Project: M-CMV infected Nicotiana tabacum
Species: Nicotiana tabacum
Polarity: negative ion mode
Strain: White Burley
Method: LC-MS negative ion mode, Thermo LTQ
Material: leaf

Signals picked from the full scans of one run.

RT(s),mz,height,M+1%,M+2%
191,656.1,8.9e2,-,-
191,444.5,7.3e2,-,-
191,331.2,6.5e2,-,-
191,240.1,5.4e2,-,-
192,725.4,3.5e3,47,-
192,111.2,3.0e3,-,-
192,838.8,2.7e3,-,-
192,228.2,2.3e3,-,-
192,411.4,1.1e3,-,-
192,317.3,1.1e3,-,-
192,572.1,1.1e3,-,-
192,723.4,1.1e3,-,-
192,419.4,8.6e2,-,-
192,441.3,5.7e2,-,-
192,671.2,5.7e2,-,-
192,321.3,1.2e3,-,-
192,220.6,9.9e2,-,-
192,445.3,5.5e2,-,-
193,405.3,1.4e3,-,-
193,313.0,1.3e3,-,-
193,236.5,1.0e3,-,-
193,686.3,7.2e2,-,-
193,398.9,1.8e3,37,-
193,467.3,1.8e3,20,-
193,275.2,1.6e3,25,-
193,684.4,1.5e3,43,-
193,389.2,7.4e2,-,-
194,333.1,1.4e3,-,-
194,423.2,1.0e3,-,-
194,334.2,7.0e2,-,-
194,505.3,5.9e2,-,-
194,760.4,5.7e2,-,-
194,420.3,5.7e2,-,-
194,722.5,5.5e2,-,-
194,657.3,2.0e3,34,-
194,720.4,1.7e3,38,-
194,348.8,1.6e3,-,-
194,693.3,1.4e3,45,-
194,557.2,1.1e3,49,25
194,365.2,1.1e3,-,-
